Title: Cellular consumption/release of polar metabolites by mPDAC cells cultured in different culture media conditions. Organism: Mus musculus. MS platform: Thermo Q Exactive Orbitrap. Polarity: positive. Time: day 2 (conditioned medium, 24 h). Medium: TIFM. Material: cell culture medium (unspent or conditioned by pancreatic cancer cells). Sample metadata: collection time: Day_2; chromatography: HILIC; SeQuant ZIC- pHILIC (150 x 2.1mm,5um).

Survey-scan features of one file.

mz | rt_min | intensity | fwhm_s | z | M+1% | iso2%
220.134 | 0.14 | 8.0e4 | 102 | - | - | -
159.511 | 0.33 | 3.9e4 | 63 | - | - | -
239.150 | 0.61 | 5.3e4 | 41 | - | - | -
124.087 | 0.73 | 5.5e5 | 18 | - | - | -
185.202 | 0.75 | 4.1e4 | 58 | - | - | -
424.000 | 0.83 | 3.8e4 | 9 | - | - | -
161.097 | 1.05 | 8.2e4 | 102 | - | - | -
140.069 | 1.10 | 1.1e5 | 9 | - | - | -
149.060 | 1.16 | 4.4e4 | 96 | - | - | -
171.186 | 1.22 | 7.1e4 | 49 | - | - | -
159.508 | 1.34 | 3.8e4 | 19 | - | - | -
133.064 | 1.46 | 3.7e4 | 9 | - | - | -
144.983 | 1.50 | 6.2e5 | 103 | - | - | -
239.150 | 1.52 | 5.2e4 | 28 | - | - | -
355.341 | 1.56 | 5.0e4 | 86 | - | - | -
74.097 | 1.64 | 6.1e5 | 29 | - | - | -
72.702 | 1.74 | 6.0e5 | 13 | - | - | -
157.170 | 1.74 | 2.8e5 | 23 | - | - | -
194.085 | 1.76 | 7.4e5 | 8 | - | - | -
569.383 | 1.76 | 5.9e5 | 8 | 1 | 43 | -
591.497 | 1.76 | 3.3e5 | 21 | - | - | -
610.408 | 1.76 | 3.0e5 | 6 | - | - | -
659.288 | 1.76 | 2.3e5 | 5 | - | - | -
124.087 | 1.78 | 6.8e5 | 57 | - | - | -
643.635 | 1.78 | 6.0e5 | 18 | - | - | -
670.469 | 1.78 | 3.7e5 | 9 | - | - | -
424.002 | 1.78 | 2.5e5 | 4 | - | - | -
629.196 | 1.78 | 2.2e5 | 6 | - | - | -
792.628 | 1.80 | 8.0e5 | 9 | 1 | 67 | -
554.177 | 1.80 | 6.3e5 | 12 | 1 | 53 | -
674.684 | 1.80 | 5.9e5 | 14 | - | - | -
622.314 | 1.80 | 4.6e5 | 6 | - | - | -
70.925 | 1.80 | 4.3e5 | 7 | - | - | -
72.701 | 1.80 | 4.2e5 | 5 | - | - | -
806.695 | 1.80 | 3.9e5 | 7 | - | - | -
776.233 | 1.80 | 3.6e5 | 6 | - | - | -
630.194 | 1.80 | 3.1e5 | 6 | - | - | -
90.188 | 1.80 | 2.6e5 | 11 | - | - | -
159.507 | 1.82 | 8.1e5 | 11 | - | - | -
628.552 | 1.82 | 7.8e5 | 15 | 1 | 56 | -
480.159 | 1.82 | 7.4e5 | 8 | - | - | -
676.699 | 1.82 | 6.1e5 | 13 | - | - | -
430.390 | 1.82 | 5.3e5 | 20 | - | - | -
388.343 | 1.82 | 5.1e5 | 14 | - | - | -
668.639 | 1.82 | 5.0e5 | 12 | - | - | -
674.463 | 1.82 | 4.8e5 | 11 | - | - | -
804.678 | 1.82 | 4.7e5 | 9 | - | - | -
523.458 | 1.82 | 4.6e5 | 8 | - | - | -
86.626 | 1.82 | 4.5e5 | 5 | - | - | -
759.222 | 1.82 | 4.3e5 | 6 | - | - | -
531.276 | 1.82 | 4.2e5 | 12 | - | - | -
813.619 | 1.82 | 3.6e5 | 21 | - | - | -
378.222 | 1.82 | 3.4e5 | 9 | - | - | -
479.321 | 1.82 | 3.3e5 | 11 | - | - | -
250.891 | 1.82 | 3.2e5 | 9 | - | - | -
87.298 | 1.82 | 2.8e5 | 18 | - | - | -
592.459 | 1.82 | 2.2e5 | 7 | - | - | -
75.608 | 1.84 | 8.0e5 | 8 | - | - | -
834.602 | 1.84 | 7.4e5 | 20 | 1 | 58 | -
458.422 | 1.84 | 7.1e5 | 12 | 1 | 37 | -
670.654 | 1.84 | 6.8e5 | 15 | - | - | -
72.814 | 1.84 | 6.3e5 | 12 | - | - | -
149.024 | 1.84 | 6.2e5 | 16 | - | - | -
206.175 | 1.84 | 5.2e5 | 6 | - | - | -
226.181 | 1.84 | 5.1e5 | 9 | - | - | -
190.050 | 1.84 | 5.0e5 | 18 | - | - | -
515.415 | 1.84 | 4.8e5 | 14 | - | - | -
751.623 | 1.84 | 4.7e5 | 8 | - | - | -
481.158 | 1.84 | 4.2e5 | 6 | - | - | -
216.327 | 1.84 | 3.6e5 | 22 | - | - | -
384.583 | 1.84 | 3.5e5 | 15 | - | - | -
447.348 | 1.84 | 3.5e5 | 9 | - | - | -
81.207 | 1.84 | 3.2e5 | 9 | - | - | -
237.908 | 1.84 | 3.1e5 | 17 | - | - | -
152.945 | 1.84 | 2.7e5 | 7 | - | - | -
205.923 | 1.84 | 2.6e5 | 7 | - | - | -
176.483 | 1.84 | 2.5e5 | 9 | - | - | -
793.662 | 1.86 | 7.5e5 | 13 | - | - | -
82.514 | 1.86 | 7.5e5 | 14 | - | - | -
832.764 | 1.86 | 6.9e5 | 10 | - | - | -
897.720 | 1.86 | 6.9e5 | 17 | - | - | -
91.745 | 1.86 | 6.7e5 | 16 | - | - | -
449.186 | 1.86 | 6.4e5 | 16 | - | - | -
833.243 | 1.86 | 6.4e5 | 15 | 1 | 65 | -
468.391 | 1.86 | 5.8e5 | 12 | - | - | -
395.357 | 1.86 | 5.6e5 | 16 | - | - | -
702.214 | 1.86 | 5.4e5 | 8 | 1 | 64 | -
617.627 | 1.86 | 5.1e5 | 8 | - | - | -
502.318 | 1.86 | 4.9e5 | 8 | - | - | -
809.590 | 1.86 | 4.9e5 | 15 | - | - | -
523.470 | 1.86 | 4.5e5 | 7 | - | - | -
371.316 | 1.86 | 4.5e5 | 9 | - | - | -
802.663 | 1.86 | 4.5e5 | 21 | - | - | -
656.583 | 1.86 | 4.4e5 | 12 | - | - | -
921.712 | 1.86 | 4.2e5 | 6 | - | - | -
767.654 | 1.86 | 4.0e5 | 15 | - | - | -
82.626 | 1.86 | 4.0e5 | 16 | - | - | -
806.663 | 1.86 | 3.8e5 | 8 | - | - | -
354.338 | 1.86 | 3.8e5 | 8 | - | - | -
75.719 | 1.86 | 3.7e5 | 12 | - | - | -
